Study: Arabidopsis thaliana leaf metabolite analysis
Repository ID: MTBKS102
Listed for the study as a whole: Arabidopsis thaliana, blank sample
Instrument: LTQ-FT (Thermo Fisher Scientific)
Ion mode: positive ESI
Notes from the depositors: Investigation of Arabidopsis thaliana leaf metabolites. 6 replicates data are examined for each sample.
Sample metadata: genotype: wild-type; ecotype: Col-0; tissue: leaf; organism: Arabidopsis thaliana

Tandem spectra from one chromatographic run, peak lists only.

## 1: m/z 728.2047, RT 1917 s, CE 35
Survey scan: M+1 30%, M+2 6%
strong (>30%): 331.2057 516.9808 544.6061 678.6442
medium (5-30%): 383.1054 390.9457 516.3372 524.6689 543.4407 562.5250 677.9138 695.7793

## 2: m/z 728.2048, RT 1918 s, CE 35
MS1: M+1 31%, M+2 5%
strong (>30%): 331.0996 516.8522 544.4537 678.6396
medium (5-30%): 383.1234 391.0367 516.2231 524.6341 543.2843 562.6999 677.8839 695.7273

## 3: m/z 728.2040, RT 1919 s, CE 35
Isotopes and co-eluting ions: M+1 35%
strong (>30%): 331.1699 516.8760 544.5842 678.4932
medium (5-30%): 383.0992 391.0395 524.5343 543.7915 562.6732
weak (<5%): 695.7812

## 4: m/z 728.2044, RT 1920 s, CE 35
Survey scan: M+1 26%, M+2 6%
strong (>30%): 331.1154 516.7549 544.5342 678.6174
medium (5-30%): 383.1240 391.0576 524.4609 543.2363 543.8402 562.6235 677.7010
weak (<5%): 561.9683

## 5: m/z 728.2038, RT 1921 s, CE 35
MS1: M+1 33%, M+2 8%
strong (>30%): 331.1100 383.1466 516.7360 544.4927 678.0575 678.7350
medium (5-30%): 391.0542 524.6903 543.4278 562.7007
weak (<5%): 695.9320

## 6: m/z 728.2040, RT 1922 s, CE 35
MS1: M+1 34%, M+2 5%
strong (>30%): 331.1405 383.1779 516.7447 544.4896 678.6185
medium (5-30%): 390.9788 524.3201 543.1698 562.6375 678.0048
weak (<5%): 695.3766

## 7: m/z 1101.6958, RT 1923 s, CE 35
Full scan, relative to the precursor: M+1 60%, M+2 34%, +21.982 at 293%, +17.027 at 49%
strong (>30%): 665.2275 1043.4286
medium (5-30%): 339.3007 485.2972 486.2623 607.2429 647.3335 648.2528 666.2685 892.3744 1044.4872 1083.5842 1084.5936
weak (<5%): 632.4031 891.6287

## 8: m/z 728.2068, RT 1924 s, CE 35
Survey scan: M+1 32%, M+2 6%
strong (>30%): 331.0860 383.1653 516.6858 544.5136 678.5274
medium (5-30%): 390.9895 524.5491 542.5900 543.4399 562.6104 677.7733 695.6111

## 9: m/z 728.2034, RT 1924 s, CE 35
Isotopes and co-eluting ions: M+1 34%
strong (>30%): 331.1274 383.1822 516.9800 544.5732 678.6508
medium (5-30%): 391.0395 516.2740 524.6778 542.4207 543.6095 562.5975 678.0294
weak (<5%): 695.9249

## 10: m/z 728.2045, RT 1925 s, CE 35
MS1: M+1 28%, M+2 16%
strong (>30%): 331.0888 383.1355 516.7495 544.3584 678.5495
medium (5-30%): 391.0674 524.4940 562.1470 562.7780 677.7212

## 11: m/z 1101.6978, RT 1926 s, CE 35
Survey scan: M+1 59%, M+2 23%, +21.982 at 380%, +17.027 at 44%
strong (>30%): 665.2740 1043.3723
medium (5-30%): 485.2289 486.1813 607.2727 647.2473 648.3334 666.2528 892.3734 1044.4127 1083.6003 1084.6930
weak (<5%): 339.1374 504.1968 632.1625 745.4631 834.4910 891.3108

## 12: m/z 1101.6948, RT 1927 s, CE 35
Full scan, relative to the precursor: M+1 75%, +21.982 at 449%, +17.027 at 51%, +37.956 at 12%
strong (>30%): 665.2753 1043.3163
medium (5-30%): 339.2170 485.2431 486.1810 607.3086 647.2905 648.3251 666.3118 891.4186 892.3640 1044.3673 1083.5688 1084.6711
weak (<5%): 536.1036 745.2905 859.3792

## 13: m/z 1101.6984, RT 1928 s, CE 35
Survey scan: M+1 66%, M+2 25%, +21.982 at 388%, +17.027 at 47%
strong (>30%): 665.2888 666.2803 1043.3837
medium (5-30%): 339.2153 485.1938 486.1649 607.2469 647.2466 648.2615 891.4351 892.3533 1044.3542 1083.5208 1084.4882
weak (<5%): 504.2007 745.3544 834.2797 859.4243

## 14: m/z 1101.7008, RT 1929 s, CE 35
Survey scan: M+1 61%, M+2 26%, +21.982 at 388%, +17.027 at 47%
strong (>30%): 665.2625 1043.4028
medium (5-30%): 339.1768 485.2049 486.1768 607.2212 647.2312 648.1542 666.2528 834.2800 891.4838 892.3407 1044.4553 1083.5205 1084.5114
weak (<5%): 632.3481 893.2917 970.4423

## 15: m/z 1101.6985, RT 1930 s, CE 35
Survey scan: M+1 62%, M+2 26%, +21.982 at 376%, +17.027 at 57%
strong (>30%): 665.2681 1043.3628
medium (5-30%): 339.2591 485.2556 486.2288 607.1832 632.2758 647.2526 648.3392 666.3845 891.4006 892.3666 1044.4934 1083.4912 1084.5021

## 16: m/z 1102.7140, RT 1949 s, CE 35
strong (>30%): 665.2850 666.3114 1043.3807
medium (5-30%): 485.3094 486.2520 607.2921 647.2479 648.3696 667.3327 891.7174 892.4888 893.3315 1044.3879 1083.6024 1084.5808 1085.4762
weak (<5%): 339.2809 536.1733

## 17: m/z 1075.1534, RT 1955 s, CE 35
strong (>30%): 395.0190 485.1646 617.8934 618.8148 732.9767 733.9120 734.7077
medium (5-30%): 333.0942 349.0822 392.8627 393.9743 413.0278 484.1240 501.9969 502.9839 599.9310 600.7557 939.5663

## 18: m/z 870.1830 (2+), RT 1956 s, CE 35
strong (>30%): 699.9764 718.8156 1058.6104
medium (5-30%): 341.2198 528.9685 530.0677 698.3298 699.3732
weak (<5%): 719.9669 852.6199 1059.5726

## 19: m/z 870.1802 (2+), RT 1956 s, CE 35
strong (>30%): 699.8147 718.8068 1058.5773
medium (5-30%): 529.9143
weak (<5%): 341.1312

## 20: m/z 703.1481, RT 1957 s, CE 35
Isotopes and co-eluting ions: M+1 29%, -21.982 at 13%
strong (>30%): 362.9713
medium (5-30%): 229.0182

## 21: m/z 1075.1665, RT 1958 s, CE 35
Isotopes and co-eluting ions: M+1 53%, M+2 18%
strong (>30%): 394.9567 485.0107 618.5596 733.7661 734.6738
medium (5-30%): 333.0319 348.9481 393.0025 394.1145 411.9398 412.9807 483.9774 502.8807 510.9969 600.8102 616.8285 617.7034 732.6143

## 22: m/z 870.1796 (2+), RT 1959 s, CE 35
strong (>30%): 699.8175 718.7568 1058.5735
medium (5-30%): 340.9682 529.8319
weak (<5%): 706.1355 1059.4539

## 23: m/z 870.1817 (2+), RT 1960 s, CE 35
strong (>30%): 699.8794 718.7473 1058.6230
medium (5-30%): 340.8711 529.8428
weak (<5%): 698.8378 1059.7960

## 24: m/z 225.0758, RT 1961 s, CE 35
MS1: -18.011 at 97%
strong (>30%): 207.0521
medium (5-30%): 208.0878

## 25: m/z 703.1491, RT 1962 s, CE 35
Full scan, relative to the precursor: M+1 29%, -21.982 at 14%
strong (>30%): 362.9653
medium (5-30%): 229.0200
weak (<5%): 207.0984

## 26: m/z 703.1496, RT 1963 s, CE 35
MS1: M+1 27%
strong (>30%): 362.9757
medium (5-30%): 229.0423
weak (<5%): 207.1798

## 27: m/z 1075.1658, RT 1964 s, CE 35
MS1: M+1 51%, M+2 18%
strong (>30%): 394.9826 485.0616 618.5516 732.8162 733.8583 734.6584
medium (5-30%): 348.9522 349.9163 394.0486 411.9490 412.9045 484.2298 502.9567 582.9728 599.8995 600.7126 617.1035 617.7490

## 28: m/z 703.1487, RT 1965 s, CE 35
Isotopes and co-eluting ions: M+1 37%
strong (>30%): 363.0229
medium (5-30%): 229.0568

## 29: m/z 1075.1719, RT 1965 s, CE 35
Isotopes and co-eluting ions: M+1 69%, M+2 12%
strong (>30%): 394.9412 485.0146 617.7706 618.7150 732.7581 733.7415 734.6142
medium (5-30%): 349.0211 393.9309 411.9908 413.0451 484.1404 502.8976 510.8636 599.7523 600.8492 616.7275 939.5323

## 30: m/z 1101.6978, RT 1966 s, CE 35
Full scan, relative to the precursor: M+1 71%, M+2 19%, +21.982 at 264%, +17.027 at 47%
strong (>30%): 665.2826 1043.4059
medium (5-30%): 339.1377 485.2887 486.3250 607.3253 632.2197 647.2296 648.2328 666.4211 834.1758 892.3850 1044.4879 1083.5353 1084.6774
weak (<5%): 504.3650 891.4686

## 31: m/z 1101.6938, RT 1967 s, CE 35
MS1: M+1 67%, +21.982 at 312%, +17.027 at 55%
strong (>30%): 665.2627 1043.4448
medium (5-30%): 485.2762 486.3132 504.3870 607.2638 647.2695 648.3859 666.2401 891.6095 892.3771 1044.6196 1083.6266 1084.6649
weak (<5%): 339.3001

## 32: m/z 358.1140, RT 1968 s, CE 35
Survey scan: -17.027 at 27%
strong (>30%): 207.1155
medium (5-30%): 340.6699

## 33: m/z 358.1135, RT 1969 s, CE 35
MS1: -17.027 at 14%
strong (>30%): 207.1235

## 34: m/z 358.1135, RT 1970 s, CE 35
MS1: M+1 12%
strong (>30%): 207.0835
medium (5-30%): 340.6119

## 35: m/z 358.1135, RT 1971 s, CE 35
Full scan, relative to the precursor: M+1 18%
strong (>30%): 207.0701
medium (5-30%): 340.4179 341.1216

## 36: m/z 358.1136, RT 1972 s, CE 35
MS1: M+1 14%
strong (>30%): 207.1155
medium (5-30%): 340.6514

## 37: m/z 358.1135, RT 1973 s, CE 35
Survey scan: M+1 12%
strong (>30%): 207.0840
medium (5-30%): 340.7340
weak (<5%): 339.7813

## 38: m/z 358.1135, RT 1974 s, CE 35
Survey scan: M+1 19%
strong (>30%): 207.0597
medium (5-30%): 340.6570

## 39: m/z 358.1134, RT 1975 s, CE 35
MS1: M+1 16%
strong (>30%): 207.1207

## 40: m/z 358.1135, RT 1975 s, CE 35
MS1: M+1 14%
strong (>30%): 207.1046
medium (5-30%): 340.7078

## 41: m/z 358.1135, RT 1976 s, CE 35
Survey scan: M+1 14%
strong (>30%): 207.0530
medium (5-30%): 340.2916 340.9698

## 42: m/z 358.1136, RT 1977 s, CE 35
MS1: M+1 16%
strong (>30%): 207.1346
medium (5-30%): 340.6206

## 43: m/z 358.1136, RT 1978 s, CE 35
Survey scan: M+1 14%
strong (>30%): 207.0840
medium (5-30%): 340.3757 341.0164

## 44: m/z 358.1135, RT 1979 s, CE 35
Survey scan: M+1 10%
strong (>30%): 207.1152
medium (5-30%): 340.5861

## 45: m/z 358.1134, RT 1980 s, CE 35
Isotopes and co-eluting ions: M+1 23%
strong (>30%): 207.0906

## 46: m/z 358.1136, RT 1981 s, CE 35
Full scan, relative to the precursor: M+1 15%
strong (>30%): 207.1041
medium (5-30%): 340.6571

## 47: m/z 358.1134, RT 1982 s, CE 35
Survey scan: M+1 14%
strong (>30%): 207.1172
medium (5-30%): 340.4105 341.0811

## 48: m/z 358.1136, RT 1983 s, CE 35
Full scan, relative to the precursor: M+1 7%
strong (>30%): 207.1045
medium (5-30%): 340.6306

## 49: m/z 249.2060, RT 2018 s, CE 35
strong (>30%): 114.9867 173.0487
medium (5-30%): 101.0862 117.1493 174.1608 175.1359 231.0602

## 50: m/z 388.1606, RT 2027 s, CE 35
strong (>30%): 230.9331 334.9730
medium (5-30%): 127.1595 189.0417 213.2138 232.0678 248.1868 249.0053 266.0291 317.0663 336.0332 352.8056
weak (<5%): 214.0957

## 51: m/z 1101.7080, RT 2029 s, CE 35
strong (>30%): 665.2534 1043.3431
medium (5-30%): 485.3211 486.2980 607.3781 647.2551 648.2036 666.2997 834.0153 892.3572 1044.3696 1083.3741 1084.4446
weak (<5%): 339.1169 504.2933 891.7136 893.4235 971.4773

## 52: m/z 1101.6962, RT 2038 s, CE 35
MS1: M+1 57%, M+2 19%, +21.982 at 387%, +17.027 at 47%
strong (>30%): 665.2269 1043.4520
medium (5-30%): 485.2950 486.3536 504.2278 536.2094 607.3619 647.3203 648.3132 666.2805 745.1786 892.2831 1044.4265 1083.6702 1084.6984
weak (<5%): 391.3015 834.3191 891.5179

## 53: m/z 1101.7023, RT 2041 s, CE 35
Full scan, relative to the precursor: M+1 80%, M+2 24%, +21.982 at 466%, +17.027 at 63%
strong (>30%): 665.3040 666.3444 1043.4645
medium (5-30%): 485.3025 486.3628 607.2762 647.2343 648.2261 891.7155 892.4926 893.3671 1044.4010 1083.5624 1084.6476 1085.6760
weak (<5%): 504.2938 667.3811

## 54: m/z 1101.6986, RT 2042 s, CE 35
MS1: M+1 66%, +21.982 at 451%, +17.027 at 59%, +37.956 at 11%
strong (>30%): 665.2829 1043.3878
medium (5-30%): 485.2709 486.2473 607.2731 647.2070 648.3699 666.3132 745.3407 834.3330 891.5287 892.3707 1044.5598 1083.5660 1084.5587
weak (<5%): 339.2156 970.4614

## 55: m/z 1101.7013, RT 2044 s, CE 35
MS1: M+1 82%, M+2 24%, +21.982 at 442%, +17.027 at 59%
strong (>30%): 665.2390 666.2750 1043.4758
medium (5-30%): 485.2099 486.3013 607.2233 632.3295 647.3488 648.3517 667.2185 745.3760 891.5577 892.3446 893.2839 1044.4648 1083.5927 1084.6866
weak (<5%): 859.4438

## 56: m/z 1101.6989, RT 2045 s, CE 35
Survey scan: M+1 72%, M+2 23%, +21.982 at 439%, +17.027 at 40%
strong (>30%): 665.2397 1043.4260
medium (5-30%): 339.2399 485.2336 486.2790 504.2228 607.2678 647.2538 648.3161 666.2551 745.2177 891.4957 892.4564 1044.5387 1083.5846 1084.7444
weak (<5%): 632.2747 834.4036

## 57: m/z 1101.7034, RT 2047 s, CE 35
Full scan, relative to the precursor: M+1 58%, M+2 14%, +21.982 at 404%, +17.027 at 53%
strong (>30%): 665.2481 1043.4521
medium (5-30%): 339.1583 485.2410 486.2430 504.1576 647.2972 648.3130 666.3389 834.4171 892.2518 1044.3909 1079.5228 1083.4700 1084.5149
weak (<5%): 745.3889

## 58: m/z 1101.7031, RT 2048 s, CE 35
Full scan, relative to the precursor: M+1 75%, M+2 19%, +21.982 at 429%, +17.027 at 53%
strong (>30%): 665.2384 1043.4521
medium (5-30%): 485.2351 486.1809 504.2948 607.3480 647.2399 648.1513 666.3109 745.3197 834.3351 891.5945 892.3833 1044.5198 1083.5928 1084.7469
weak (<5%): 339.2577 1080.9412

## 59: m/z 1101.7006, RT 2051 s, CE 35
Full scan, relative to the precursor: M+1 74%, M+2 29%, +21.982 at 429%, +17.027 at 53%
strong (>30%): 665.2326 1043.4031
medium (5-30%): 339.2594 485.2493 486.3748 607.3826 647.2936 648.2692 666.3456 891.2643 892.3289 1083.6320 1084.6688
weak (<5%): 391.3204 504.3115 632.3940 859.3384 1044.4386

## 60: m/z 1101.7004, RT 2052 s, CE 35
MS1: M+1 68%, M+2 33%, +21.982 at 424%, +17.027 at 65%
strong (>30%): 665.2635 1043.4114
medium (5-30%): 485.3032 486.3209 607.2599 647.2710 648.3252 666.2729 891.4260 892.3024 1044.4614 1083.5518 1084.5928
weak (<5%): 339.2173 632.3122 1082.7113

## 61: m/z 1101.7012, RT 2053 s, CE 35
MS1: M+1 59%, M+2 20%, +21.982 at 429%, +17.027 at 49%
strong (>30%): 665.2510 1043.4417
medium (5-30%): 339.3105 485.2865 486.2278 504.2108 607.2990 632.2837 647.2816 648.3034 666.3567 834.2664 891.5077 892.3378 1044.4528 1083.5558 1084.5626
weak (<5%): 745.3448

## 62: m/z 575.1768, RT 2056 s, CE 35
strong (>30%): 207.1338
medium (5-30%): 175.0530 208.2297 225.0294 350.7996 556.9337

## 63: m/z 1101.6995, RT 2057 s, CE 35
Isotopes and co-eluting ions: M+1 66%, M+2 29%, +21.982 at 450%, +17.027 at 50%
strong (>30%): 665.3170 1043.3569
medium (5-30%): 339.2120 485.2428 486.2241 607.3409 632.3314 647.2635 648.3228 666.2780 834.3241 859.3143 891.4041 892.3843 1044.5739 1083.4934 1084.5630
weak (<5%): 504.2271

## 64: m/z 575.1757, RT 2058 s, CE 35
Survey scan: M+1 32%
strong (>30%): 207.0931
medium (5-30%): 175.0714 208.0895 225.1431 350.8181 556.8226

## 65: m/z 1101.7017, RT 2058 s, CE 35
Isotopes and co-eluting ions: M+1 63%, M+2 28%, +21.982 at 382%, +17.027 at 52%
strong (>30%): 665.2920 1043.3575
medium (5-30%): 485.2715 486.3177 607.2361 647.2278 648.3649 666.3431 745.2155 859.4113 891.3986 892.4857 1044.4899 1083.6184 1084.5508
weak (<5%): 339.2225 504.3946 834.1925

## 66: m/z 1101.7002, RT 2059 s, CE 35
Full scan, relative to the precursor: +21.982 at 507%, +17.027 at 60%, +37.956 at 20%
strong (>30%): 665.2374 666.2301 1043.3890
medium (5-30%): 485.2159 486.2348 607.3087 647.2623 648.2803 667.1788 892.3141 893.3456 1044.4680 1083.6276 1084.6487
weak (<5%): 339.1901 632.4215 834.3854 859.3420

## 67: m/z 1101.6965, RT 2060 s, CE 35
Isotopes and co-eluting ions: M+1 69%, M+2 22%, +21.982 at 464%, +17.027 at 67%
strong (>30%): 665.2905 1043.4479
medium (5-30%): 485.2797 486.3260 607.2665 632.2629 647.2773 648.3593 666.3471 891.6362 892.4056 1044.5281 1082.9030 1083.5854 1084.6562
weak (<5%): 339.1415 504.2031

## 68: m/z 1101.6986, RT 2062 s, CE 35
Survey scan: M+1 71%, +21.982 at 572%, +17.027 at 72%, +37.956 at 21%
strong (>30%): 665.2133 1043.4202
medium (5-30%): 485.3081 486.2497 607.3505 647.2955 648.4308 666.3076 892.3181 1044.4755 1083.6599 1084.7018
weak (<5%): 339.1630 834.4469 859.3020 874.3926 891.3787

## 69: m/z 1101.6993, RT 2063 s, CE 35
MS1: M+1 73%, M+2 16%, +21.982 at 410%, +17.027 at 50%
strong (>30%): 665.2709
medium (5-30%): 339.0939 485.2654 486.2211 607.2808 647.2424 648.3134 666.2789 892.3658 1043.3485 1044.3625 1083.5465 1084.6583
weak (<5%): 504.2061 632.2023 891.3358

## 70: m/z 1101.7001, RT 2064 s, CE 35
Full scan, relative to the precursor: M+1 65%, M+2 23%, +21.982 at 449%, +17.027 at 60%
strong (>30%): 665.2153
medium (5-30%): 485.2134 486.2786 607.2344 647.2419 666.2612 891.5597 892.4578 1043.3832 1044.4954 1083.5555 1084.6702
weak (<5%): 632.2499 648.3476 834.2257

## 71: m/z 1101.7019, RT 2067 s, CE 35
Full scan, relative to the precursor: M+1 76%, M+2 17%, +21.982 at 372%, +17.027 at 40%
strong (>30%): 665.2706 1043.4255
medium (5-30%): 339.2176 485.3069 486.2394 504.3398 607.2430 647.2289 666.2745 892.4778 1044.4908 1083.6030 1084.5573
weak (<5%): 648.2822 834.3754 859.3834 891.6650

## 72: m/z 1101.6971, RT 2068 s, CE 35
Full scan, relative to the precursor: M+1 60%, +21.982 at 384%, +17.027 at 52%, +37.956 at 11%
strong (>30%): 665.2264 1043.3849
medium (5-30%): 485.2784 486.3412 607.3041 647.2855 648.3676 666.2233 891.8054 892.4694 1083.5814 1084.5558
weak (<5%): 504.2040 632.3564 745.2159 859.2069 988.5903 1044.6973

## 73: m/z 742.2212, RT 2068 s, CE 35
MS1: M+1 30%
strong (>30%): 331.1123 383.1106 516.9411 530.6824 558.5789 692.3151
medium (5-30%): 330.2772 390.8633 405.0446 516.3262 529.8420 543.8575 544.6457 557.6030 709.8470
weak (<5%): 271.1199 538.6336 691.2252

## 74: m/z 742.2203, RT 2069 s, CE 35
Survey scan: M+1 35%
strong (>30%): 331.2056 383.2142 516.9301 530.8049 544.5435 558.5757 692.4494
medium (5-30%): 330.2820 391.0391 404.9265 516.1929 530.1855 543.2118 557.1853 576.4296 691.7036 709.7705
weak (<5%): 538.1770
